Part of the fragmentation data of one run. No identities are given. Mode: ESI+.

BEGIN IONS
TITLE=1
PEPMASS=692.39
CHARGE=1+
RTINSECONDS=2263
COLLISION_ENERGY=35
267.24 133
433.39 55
441.32 90
459.30 999
477.22 779
495.27 332
585.37 145
603.32 171
621.32 323
639.19 667
END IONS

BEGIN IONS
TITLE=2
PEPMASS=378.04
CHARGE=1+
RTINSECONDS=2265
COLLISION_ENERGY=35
309.98 999
END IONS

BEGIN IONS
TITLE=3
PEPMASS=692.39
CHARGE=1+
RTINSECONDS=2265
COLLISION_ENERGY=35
267.25 105
433.25 89
441.39 103
459.24 999
477.27 991
495.25 324
585.32 149
603.34 195
621.33 317
639.20 665
END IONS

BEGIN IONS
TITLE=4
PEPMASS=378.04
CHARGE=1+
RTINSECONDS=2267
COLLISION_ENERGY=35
309.96 999
END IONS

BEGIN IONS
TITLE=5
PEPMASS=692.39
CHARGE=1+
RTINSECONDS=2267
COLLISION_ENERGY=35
267.18 85
441.20 95
459.29 999
477.33 739
495.23 371
573.40 44
603.32 174
621.30 222
639.30 445
645.84 40
END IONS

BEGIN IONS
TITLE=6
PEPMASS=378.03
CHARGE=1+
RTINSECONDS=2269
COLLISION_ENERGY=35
309.96 999
END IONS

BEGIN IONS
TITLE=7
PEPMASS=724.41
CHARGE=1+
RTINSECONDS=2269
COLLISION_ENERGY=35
267.24 85
441.33 116
459.31 552
477.32 999
491.35 183
527.29 85
603.14 133
639.26 176
671.19 146
706.35 128
END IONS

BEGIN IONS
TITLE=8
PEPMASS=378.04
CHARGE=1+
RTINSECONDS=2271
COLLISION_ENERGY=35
309.97 999
END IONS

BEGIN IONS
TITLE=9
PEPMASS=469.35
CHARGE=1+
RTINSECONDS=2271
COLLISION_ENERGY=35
259.09 178
332.96 375
335.45 186
357.33 182
393.68 167
400.84 462
423.07 466
451.13 999
452.28 255
460.15 278
END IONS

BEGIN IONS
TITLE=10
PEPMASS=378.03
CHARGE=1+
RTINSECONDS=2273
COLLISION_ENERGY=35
309.95 999
END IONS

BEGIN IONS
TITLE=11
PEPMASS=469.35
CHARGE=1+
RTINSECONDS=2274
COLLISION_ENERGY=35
395.20 499
400.99 999
409.15 341
423.17 779
433.19 324
437.37 456
451.21 952
452.66 357
460.57 313
462.11 314
END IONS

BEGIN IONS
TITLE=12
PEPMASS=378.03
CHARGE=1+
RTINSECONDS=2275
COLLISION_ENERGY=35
309.96 999
END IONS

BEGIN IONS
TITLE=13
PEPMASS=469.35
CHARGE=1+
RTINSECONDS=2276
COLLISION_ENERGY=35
325.00 251
332.97 326
357.10 258
388.40 235
395.57 242
400.99 999
422.98 680
442.21 254
451.42 724
452.47 260
END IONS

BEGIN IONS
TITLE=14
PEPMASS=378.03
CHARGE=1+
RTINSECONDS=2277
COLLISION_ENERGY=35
309.97 999
END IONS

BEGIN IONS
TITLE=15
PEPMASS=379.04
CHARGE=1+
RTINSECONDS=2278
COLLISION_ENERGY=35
309.99 301
310.96 999
END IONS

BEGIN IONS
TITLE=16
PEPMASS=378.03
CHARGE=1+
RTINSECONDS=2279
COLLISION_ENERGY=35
309.99 999
END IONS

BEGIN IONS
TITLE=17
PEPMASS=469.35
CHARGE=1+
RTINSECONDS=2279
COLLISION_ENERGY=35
203.10 351
400.94 876
409.30 527
417.67 328
422.80 999
437.21 280
451.23 634
451.99 370
454.27 329
459.76 261
END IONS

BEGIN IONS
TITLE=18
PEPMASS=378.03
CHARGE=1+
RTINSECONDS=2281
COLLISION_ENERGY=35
310.00 999
END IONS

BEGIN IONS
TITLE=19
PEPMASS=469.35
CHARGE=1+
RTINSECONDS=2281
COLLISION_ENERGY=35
306.30 247
307.25 387
332.99 281
355.06 288
357.21 248
400.94 999
423.06 916
451.21 850
452.27 382
457.13 377
END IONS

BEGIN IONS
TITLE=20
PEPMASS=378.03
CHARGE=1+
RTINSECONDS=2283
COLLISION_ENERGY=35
309.98 999
END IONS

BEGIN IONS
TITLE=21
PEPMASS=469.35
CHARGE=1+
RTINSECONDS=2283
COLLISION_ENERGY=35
203.30 554
259.21 553
307.30 831
333.11 537
351.01 310
400.87 758
422.97 999
451.20 465
452.37 506
460.10 352
END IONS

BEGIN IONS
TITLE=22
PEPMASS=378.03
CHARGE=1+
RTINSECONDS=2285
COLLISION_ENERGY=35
310.01 999
END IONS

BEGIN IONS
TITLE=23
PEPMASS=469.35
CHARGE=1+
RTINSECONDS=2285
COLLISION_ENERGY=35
185.18 704
203.08 753
259.16 552
307.14 999
333.27 361
400.96 500
422.92 696
425.27 534
451.32 792
459.79 596
END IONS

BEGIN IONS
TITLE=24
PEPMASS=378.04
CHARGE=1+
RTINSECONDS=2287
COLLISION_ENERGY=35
309.98 999
END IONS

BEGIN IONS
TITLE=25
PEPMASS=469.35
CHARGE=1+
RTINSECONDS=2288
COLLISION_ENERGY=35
203.12 999
259.13 929
307.15 811
333.03 245
401.30 285
405.13 267
411.22 242
422.81 443
451.22 802
460.47 314
END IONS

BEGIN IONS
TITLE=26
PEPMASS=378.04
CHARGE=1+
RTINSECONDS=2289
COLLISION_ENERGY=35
309.96 999
END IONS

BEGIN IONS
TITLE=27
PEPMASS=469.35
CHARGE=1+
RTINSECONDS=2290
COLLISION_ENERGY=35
185.17 475
203.15 992
259.17 938
307.01 791
333.16 556
401.07 631
423.09 710
451.20 999
452.08 556
453.02 511
END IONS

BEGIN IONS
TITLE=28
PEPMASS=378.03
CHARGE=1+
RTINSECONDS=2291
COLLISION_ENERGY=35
309.97 999
END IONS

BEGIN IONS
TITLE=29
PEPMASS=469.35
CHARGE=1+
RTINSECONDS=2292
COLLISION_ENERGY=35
203.18 700
259.20 416
307.23 617
333.00 643
401.02 999
423.05 928
427.67 445
441.12 375
451.40 699
452.19 432
END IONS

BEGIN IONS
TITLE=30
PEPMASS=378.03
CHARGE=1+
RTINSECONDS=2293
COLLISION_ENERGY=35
309.98 999
END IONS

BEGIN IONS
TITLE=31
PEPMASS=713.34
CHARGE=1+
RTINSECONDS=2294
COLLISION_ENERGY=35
385.23 483
469.21 810
485.25 773
528.24 723
569.31 578
611.36 999
612.32 991
653.38 635
667.38 480
695.34 801
END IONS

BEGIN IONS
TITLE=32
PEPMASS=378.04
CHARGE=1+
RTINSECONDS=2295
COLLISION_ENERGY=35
309.97 999
END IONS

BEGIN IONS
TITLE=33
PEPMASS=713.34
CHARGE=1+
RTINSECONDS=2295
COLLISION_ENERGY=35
385.31 491
469.21 782
485.25 639
528.23 597
541.30 415
569.33 555
611.35 921
612.31 999
653.49 432
695.35 750
END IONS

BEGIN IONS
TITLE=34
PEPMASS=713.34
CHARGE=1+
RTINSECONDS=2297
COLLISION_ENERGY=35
385.19 500
469.22 804
485.34 611
528.24 685
569.31 588
583.32 444
611.36 999
612.30 977
653.34 489
695.34 865
END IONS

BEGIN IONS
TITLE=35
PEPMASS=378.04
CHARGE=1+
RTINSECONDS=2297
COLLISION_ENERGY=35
309.97 999
END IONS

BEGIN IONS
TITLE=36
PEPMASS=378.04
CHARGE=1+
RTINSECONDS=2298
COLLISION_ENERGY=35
309.98 999
END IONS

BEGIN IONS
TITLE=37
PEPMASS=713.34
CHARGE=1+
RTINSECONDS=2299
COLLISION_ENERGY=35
385.35 481
469.26 899
485.13 782
528.21 633
569.37 636
583.31 479
611.34 937
612.31 999
653.30 566
695.36 876
END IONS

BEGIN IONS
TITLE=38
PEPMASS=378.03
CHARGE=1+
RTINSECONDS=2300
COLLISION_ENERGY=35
309.98 999
END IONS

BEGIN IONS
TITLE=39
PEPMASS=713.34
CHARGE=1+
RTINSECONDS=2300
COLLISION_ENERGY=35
469.30 936
485.27 775
528.29 647
541.28 423
569.28 566
583.31 507
611.35 923
612.36 993
653.31 538
695.29 999
END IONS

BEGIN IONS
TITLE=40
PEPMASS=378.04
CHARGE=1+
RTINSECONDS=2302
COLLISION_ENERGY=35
309.95 999
END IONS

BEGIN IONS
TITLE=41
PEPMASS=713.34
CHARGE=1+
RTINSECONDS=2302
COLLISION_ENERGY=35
469.23 999
485.26 699
528.29 448
541.36 386
569.29 518
583.29 452
611.35 834
612.30 747
667.31 495
695.33 974
END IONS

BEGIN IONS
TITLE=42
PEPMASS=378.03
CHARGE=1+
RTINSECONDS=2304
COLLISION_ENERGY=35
309.97 999
END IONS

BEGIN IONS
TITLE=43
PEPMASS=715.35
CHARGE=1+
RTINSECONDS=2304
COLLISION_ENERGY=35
365.16 47
421.26 39
483.26 64
493.20 32
549.21 34
553.33 999
554.38 60
617.34 44
645.29 219
697.44 32
END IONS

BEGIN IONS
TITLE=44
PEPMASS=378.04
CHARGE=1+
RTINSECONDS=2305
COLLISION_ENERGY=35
309.95 999
END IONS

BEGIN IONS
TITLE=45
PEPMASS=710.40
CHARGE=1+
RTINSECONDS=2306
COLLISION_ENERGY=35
494.21 471
548.42 659
549.36 620
573.82 514
608.35 574
642.08 999
663.79 576
675.13 456
691.95 622
692.56 555
END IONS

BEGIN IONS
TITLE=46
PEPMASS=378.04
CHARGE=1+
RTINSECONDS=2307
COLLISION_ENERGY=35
309.97 999
END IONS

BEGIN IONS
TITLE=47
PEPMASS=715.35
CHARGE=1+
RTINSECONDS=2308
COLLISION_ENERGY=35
347.14 28
365.15 44
421.26 43
483.25 51
549.29 32
553.32 999
554.37 69
617.28 29
645.27 203
697.38 28
END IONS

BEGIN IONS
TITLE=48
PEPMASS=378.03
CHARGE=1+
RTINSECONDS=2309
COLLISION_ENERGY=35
309.98 999
END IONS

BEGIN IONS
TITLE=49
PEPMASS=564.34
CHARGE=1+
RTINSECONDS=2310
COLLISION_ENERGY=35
412.06 140
433.44 221
462.25 178
471.69 156
476.30 146
533.14 215
533.87 288
534.97 999
542.63 252
554.88 152
END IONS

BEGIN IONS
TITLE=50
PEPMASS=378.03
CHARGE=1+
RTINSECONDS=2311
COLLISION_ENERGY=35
309.99 999
END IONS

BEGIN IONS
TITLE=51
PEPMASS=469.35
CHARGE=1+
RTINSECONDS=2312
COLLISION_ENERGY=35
135.09 231
301.28 153
335.24 378
357.29 999
400.96 350
411.22 170
423.04 271
437.40 170
451.31 422
461.23 140
END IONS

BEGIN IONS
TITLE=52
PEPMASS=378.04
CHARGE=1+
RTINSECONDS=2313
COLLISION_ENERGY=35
309.97 999
END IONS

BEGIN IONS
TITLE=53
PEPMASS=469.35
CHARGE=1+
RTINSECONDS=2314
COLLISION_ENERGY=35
135.08 171
335.33 288
357.34 999
381.05 81
400.88 200
423.05 162
427.34 92
437.37 81
451.07 301
452.58 98
END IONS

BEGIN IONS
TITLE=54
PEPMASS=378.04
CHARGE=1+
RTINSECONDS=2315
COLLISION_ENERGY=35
309.99 999
END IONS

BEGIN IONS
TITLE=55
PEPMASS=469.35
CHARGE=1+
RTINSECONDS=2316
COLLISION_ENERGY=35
134.98 115
301.35 83
335.28 472
357.28 999
367.30 77
400.90 186
422.89 175
427.48 106
451.38 330
452.24 106
END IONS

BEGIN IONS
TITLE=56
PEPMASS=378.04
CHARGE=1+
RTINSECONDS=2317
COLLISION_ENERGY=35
309.96 999
END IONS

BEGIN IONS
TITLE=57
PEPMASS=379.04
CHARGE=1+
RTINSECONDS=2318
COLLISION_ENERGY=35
310.00 309
310.97 999
END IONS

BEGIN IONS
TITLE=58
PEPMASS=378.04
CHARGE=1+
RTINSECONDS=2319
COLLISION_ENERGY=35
309.96 999
END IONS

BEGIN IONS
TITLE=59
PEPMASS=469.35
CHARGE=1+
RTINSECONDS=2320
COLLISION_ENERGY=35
135.03 103
237.08 73
301.26 77
335.32 348
357.33 999
401.11 199
423.08 181
451.23 206
454.55 64
460.26 211
END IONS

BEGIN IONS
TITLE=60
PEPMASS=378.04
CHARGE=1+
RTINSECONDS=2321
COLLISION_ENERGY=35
309.97 999
END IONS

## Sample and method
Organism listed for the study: Jatropha curcas
Instrument: LTQ-FT (Thermo Fisher Scientific)
This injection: tissue: leaf; isolate: KDRI2022_MSR1_SSP003; organism: Jatropha curcas
Data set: Jatropha curcas leaf metabolite analysis
